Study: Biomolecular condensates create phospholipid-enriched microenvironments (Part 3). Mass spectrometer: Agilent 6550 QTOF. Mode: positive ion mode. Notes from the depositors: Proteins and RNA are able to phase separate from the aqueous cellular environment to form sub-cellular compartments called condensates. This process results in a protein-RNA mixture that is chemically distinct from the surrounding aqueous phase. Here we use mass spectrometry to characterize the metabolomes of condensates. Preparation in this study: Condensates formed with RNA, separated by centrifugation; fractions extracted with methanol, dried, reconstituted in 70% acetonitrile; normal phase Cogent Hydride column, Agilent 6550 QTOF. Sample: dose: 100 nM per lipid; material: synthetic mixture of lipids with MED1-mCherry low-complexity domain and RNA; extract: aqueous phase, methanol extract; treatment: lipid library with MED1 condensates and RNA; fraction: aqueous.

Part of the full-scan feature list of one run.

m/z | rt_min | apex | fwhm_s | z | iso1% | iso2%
420.333 | 27.17 | 2.3e4 | 91 | - | - | -
181.160 | 27.17 | 1.3e4 | 82 | - | - | -
211.133 | 27.17 | 1.3e4 | 91 | - | - | -
109.066 | 27.17 | 1.2e4 | 38 | - | - | -
269.209 | 27.17 | 1.1e4 | 30 | - | - | -
261.110 | 27.20 | 2.9e4 | 91 | - | - | -
127.076 | 27.20 | 2.1e4 | 91 | - | - | -
258.177 | 27.20 | 1.5e4 | 91 | - | - | -
266.184 | 27.20 | 1.4e4 | 91 | - | - | -
217.122 | 27.20 | 1.2e4 | 91 | - | - | -
133.051 | 27.20 | 1.1e4 | 8 | - | - | -
274.204 | 27.20 | 9.6e3 | 11 | - | - | -
210.194 | 27.22 | 2.3e4 | 91 | - | - | -
303.201 | 27.22 | 2.1e4 | 91 | - | - | -
215.163 | 27.22 | 1.1e4 | 21 | - | - | -
224.123 | 27.24 | 3.1e4 | 12 | - | - | -
338.228 | 27.24 | 2.6e4 | 12 | - | - | -
213.180 | 27.24 | 2.0e4 | 12 | - | - | -
270.201 | 27.24 | 1.6e4 | 12 | - | - | -
287.231 | 27.24 | 1.5e4 | 12 | - | - | -
179.066 | 27.24 | 1.5e4 | 12 | - | - | -
109.096 | 27.24 | 1.4e4 | 12 | - | - | -
123.075 | 27.24 | 1.3e4 | 12 | - | - | -
314.091 | 27.24 | 1.3e4 | 12 | - | - | -
109.060 | 27.24 | 1.0e4 | 12 | - | - | -
138.092 | 27.25 | 2.7e4 | 91 | - | - | -
287.237 | 27.25 | 1.6e4 | 91 | - | - | -
261.186 | 27.25 | 1.0e4 | 8 | - | - | -
227.129 | 27.27 | 1.4e4 | 31 | - | - | -
229.180 | 27.27 | 1.1e4 | 9 | - | - | -
209.148 | 27.29 | 5.2e4 | 12 | - | - | -
115.034 | 27.29 | 4.5e4 | 12 | - | - | -
165.050 | 27.29 | 4.5e4 | 12 | - | - | -
160.055 | 27.29 | 4.4e4 | 12 | - | - | -
369.234 | 27.29 | 4.2e4 | 12 | - | - | -
267.154 | 27.29 | 4.1e4 | 12 | - | - | -
279.187 | 27.29 | 4.1e4 | 12 | - | - | -
141.086 | 27.29 | 3.7e4 | 12 | - | - | -
296.212 | 27.29 | 3.4e4 | 12 | - | - | -
219.168 | 27.29 | 3.2e4 | 12 | - | - | -
328.207 | 27.29 | 3.0e4 | 12 | - | - | -
316.078 | 27.29 | 2.7e4 | 12 | - | - | -
306.125 | 27.29 | 2.3e4 | 12 | - | - | -
181.044 | 27.29 | 2.3e4 | 12 | - | - | -
269.242 | 27.29 | 2.1e4 | 12 | - | - | -
205.081 | 27.29 | 2.1e4 | 12 | - | - | -
191.101 | 27.29 | 2.0e4 | 12 | - | - | -
310.120 | 27.29 | 1.9e4 | 12 | - | - | -
333.162 | 27.29 | 1.8e4 | 12 | - | - | -
175.106 | 27.29 | 1.7e4 | 12 | - | - | -
214.085 | 27.29 | 1.6e4 | 12 | - | - | -
127.070 | 27.29 | 1.6e4 | 12 | - | - | -
193.117 | 27.29 | 1.6e4 | 12 | - | - | -
282.239 | 27.29 | 1.4e4 | 12 | - | - | -
239.193 | 27.29 | 1.3e4 | 12 | - | - | -
265.209 | 27.29 | 1.2e4 | 12 | - | - | -
331.122 | 27.29 | 1.2e4 | 12 | - | - | -
245.184 | 27.29 | 1.2e4 | 12 | - | - | -
211.164 | 27.29 | 1.1e4 | 12 | - | - | -
173.082 | 27.29 | 1.1e4 | 8 | - | - | -
122.092 | 27.29 | 9.9e3 | 12 | - | - | -
359.080 | 27.29 | 9.7e3 | 9 | - | - | -
111.076 | 27.29 | 9.5e3 | 9 | - | - | -
165.086 | 27.30 | 5.0e4 | 12 | - | - | -
174.071 | 27.30 | 3.8e4 | 12 | - | - | -
265.248 | 27.30 | 3.3e4 | 12 | - | - | -
195.097 | 27.30 | 3.2e4 | 12 | - | - | -
189.083 | 27.30 | 2.4e4 | 12 | - | - | -
205.153 | 27.30 | 2.2e4 | 12 | - | - | -
282.274 | 27.30 | 2.2e4 | 12 | - | - | -
171.097 | 27.30 | 1.8e4 | 12 | - | - | -
344.110 | 27.30 | 1.7e4 | 12 | - | - | -
195.132 | 27.30 | 1.6e4 | 12 | - | - | -
279.263 | 27.30 | 1.6e4 | 12 | - | - | -
247.221 | 27.30 | 1.4e4 | 12 | - | - | -
261.216 | 27.30 | 1.4e4 | 12 | - | - | -
167.101 | 27.30 | 1.2e4 | 9 | - | - | -
247.200 | 27.30 | 1.2e4 | 12 | - | - | -
195.169 | 27.30 | 1.2e4 | 12 | - | - | -
233.185 | 27.30 | 1.2e4 | 12 | - | - | -
217.116 | 27.30 | 1.2e4 | 12 | - | - | -
275.160 | 27.30 | 1.2e4 | 12 | - | - | -
181.154 | 27.30 | 1.2e4 | 12 | - | - | -
279.224 | 27.30 | 1.2e4 | 12 | - | - | -
264.238 | 27.30 | 1.1e4 | 12 | - | - | -
198.152 | 27.30 | 1.1e4 | 12 | - | - | -
275.231 | 27.30 | 1.1e4 | 9 | - | - | -
187.097 | 27.32 | 2.3e4 | 91 | - | - | -
233.116 | 27.32 | 1.0e4 | 11 | - | - | -
253.246 | 27.32 | 9.8e3 | 28 | - | - | -
249.216 | 27.34 | 3.5e4 | 12 | - | - | -
155.065 | 27.34 | 3.1e4 | 12 | - | - | -
227.196 | 27.34 | 2.5e4 | 12 | - | - | -
356.239 | 27.34 | 2.3e4 | 12 | - | - | -
183.096 | 27.34 | 2.0e4 | 12 | - | - | -
299.157 | 27.34 | 1.9e4 | 12 | - | - | -
187.067 | 27.34 | 1.6e4 | 12 | - | - | -
123.039 | 27.34 | 1.5e4 | 12 | - | - | -
253.172 | 27.34 | 1.3e4 | 12 | - | - | -
236.092 | 27.34 | 1.3e4 | 12 | - | - | -
253.210 | 27.34 | 1.3e4 | 12 | - | - | -
256.185 | 27.34 | 1.2e4 | 12 | - | - | -
268.222 | 27.34 | 1.2e4 | 12 | - | - | -
229.173 | 27.34 | 1.1e4 | 11 | - | - | -
159.103 | 27.35 | 1.1e4 | 28 | - | - | -
238.226 | 27.37 | 4.6e4 | 91 | - | - | -
205.160 | 27.37 | 2.3e4 | 91 | - | - | -
219.104 | 27.37 | 1.8e4 | 16 | - | - | -
229.089 | 27.37 | 1.2e4 | 69 | - | - | -
143.081 | 27.37 | 1.1e4 | 19 | - | - | -
255.124 | 27.40 | 5.2e4 | 91 | - | - | -
219.174 | 27.40 | 3.5e4 | 91 | - | - | -
163.040 | 27.40 | 3.4e4 | 91 | - | - | -
267.195 | 27.40 | 2.2e4 | 91 | - | - | -
283.267 | 27.40 | 1.4e4 | 21 | - | - | -
275.249 | 27.40 | 1.2e4 | 12 | - | - | -
121.064 | 27.40 | 1.1e4 | 52 | - | - | -
261.186 | 27.40 | 1.1e4 | 11 | - | - | -
232.156 | 27.40 | 1.1e4 | 5 | - | - | -
281.249 | 27.40 | 1.0e4 | 11 | - | - | -
141.092 | 27.42 | 3.7e4 | 91 | - | - | -
255.233 | 27.42 | 2.4e4 | 91 | - | - | -
123.045 | 27.42 | 1.6e4 | 91 | - | - | -
313.195 | 27.44 | 2.8e4 | 91 | - | - | -
253.216 | 27.44 | 1.3e4 | 91 | - | - | -
99.045 | 27.44 | 1.3e4 | 54 | - | - | -
281.211 | 27.50 | 1.1e4 | 39 | - | - | -
228.234 | 27.50 | 1.0e4 | 18 | - | - | -
177.057 | 27.50 | 1.0e4 | 21 | - | - | -
109.102 | 27.52 | 1.6e4 | 91 | - | - | -
273.221 | 27.52 | 1.4e4 | 91 | - | - | -
247.169 | 27.54 | 1.0e4 | 6 | - | - | -
227.130 | 27.55 | 1.6e4 | 15 | - | - | -
233.155 | 27.55 | 1.0e4 | 6 | - | - | -
339.225 | 27.55 | 1.0e4 | 10 | - | - | -
195.103 | 27.57 | 3.4e4 | 91 | - | - | -
223.123 | 27.57 | 1.4e4 | 8 | - | - | -
283.267 | 27.57 | 1.3e4 | 15 | - | - | -
341.199 | 27.62 | 2.4e4 | 91 | - | - | -
210.122 | 27.62 | 1.7e4 | 91 | - | - | -
185.155 | 27.62 | 1.4e4 | 91 | - | - | -
274.203 | 27.62 | 9.2e3 | 8 | - | - | -
122.097 | 27.64 | 1.2e4 | 13 | - | - | -
261.243 | 27.65 | 1.8e4 | 91 | - | - | -
233.191 | 27.65 | 1.5e4 | 91 | - | - | -
123.081 | 27.65 | 1.4e4 | 91 | - | - | -
133.051 | 27.65 | 1.1e4 | 19 | - | - | -
275.166 | 27.67 | 1.3e4 | 64 | - | - | -
177.128 | 27.67 | 1.2e4 | 64 | - | - | -
109.066 | 27.67 | 1.2e4 | 32 | - | - | -
179.144 | 27.67 | 1.2e4 | 35 | - | - | -
223.097 | 27.67 | 1.0e4 | 7 | - | - | -
239.128 | 27.68 | 2.5e4 | 17 | - | - | -
251.129 | 27.68 | 1.2e4 | 91 | - | - | -
275.238 | 27.72 | 1.3e4 | 40 | - | - | -
121.064 | 27.72 | 9.6e3 | 8 | - | - | -
115.040 | 27.73 | 5.0e4 | 91 | - | - | -
174.077 | 27.73 | 4.0e4 | 91 | - | - | -
267.232 | 27.73 | 1.1e4 | 10 | - | - | -
191.144 | 27.73 | 9.0e3 | 8 | - | - | -
167.107 | 27.75 | 1.2e4 | 91 | - | - | -
386.255 | 27.75 | 1.0e4 | 8 | - | - | -
233.117 | 27.75 | 1.0e4 | 4 | - | - | -
253.247 | 27.75 | 9.5e3 | 6 | - | - | -
211.099 | 27.77 | 1.7e4 | 91 | - | - | -
349.143 | 27.77 | 9.8e3 | 7 | - | - | -
638.101 | 27.80 | 9.2e3 | 10 | - | - | -
306.131 | 27.83 | 2.5e4 | 91 | - | - | -
256.192 | 27.83 | 1.6e4 | 91 | - | - | -
163.112 | 27.83 | 1.1e4 | 26 | - | - | -
155.107 | 27.85 | 1.9e4 | 91 | - | - | -
132.067 | 27.87 | 2.1e4 | 91 | - | - | -
269.175 | 27.88 | 4.3e4 | 91 | 1 | 29 | -
177.089 | 27.88 | 3.2e4 | 91 | - | - | -
137.061 | 27.88 | 2.8e4 | 91 | - | - | -
177.128 | 27.88 | 1.3e4 | 23 | - | - | -
331.127 | 27.88 | 1.0e4 | 11 | - | - | -
253.247 | 27.88 | 9.6e3 | 11 | - | - | -
215.129 | 27.90 | 4.1e4 | 91 | - | - | -
249.222 | 27.90 | 3.9e4 | 91 | - | - | -
204.116 | 27.90 | 3.6e4 | 91 | - | - | -
285.171 | 27.90 | 3.0e4 | 91 | - | - | -
173.088 | 27.90 | 1.4e4 | 89 | - | - | -
275.257 | 27.90 | 1.2e4 | 40 | - | - | -
313.147 | 27.90 | 1.1e4 | 7 | - | - | -
233.116 | 27.90 | 1.1e4 | 19 | - | - | -
189.089 | 27.92 | 2.5e4 | 91 | - | - | -
267.232 | 27.92 | 1.1e4 | 11 | - | - | -
229.180 | 27.92 | 1.1e4 | 27 | - | - | -
268.229 | 27.93 | 1.3e4 | 91 | - | - | -
283.265 | 27.93 | 1.3e4 | 14 | - | - | -
102.092 | 27.95 | 1.2e4 | 80 | - | - | -
122.097 | 27.95 | 1.0e4 | 9 | - | - | -
207.175 | 27.97 | 1.8e4 | 91 | - | - | -
199.097 | 27.97 | 9.8e3 | 6 | - | - | -
219.105 | 27.98 | 1.9e4 | 12 | - | - | -
223.126 | 27.98 | 1.6e4 | 33 | - | - | -
282.245 | 27.98 | 1.5e4 | 91 | - | - | -
265.215 | 27.98 | 1.3e4 | 43 | - | - | -
177.057 | 27.98 | 1.0e4 | 23 | - | - | -
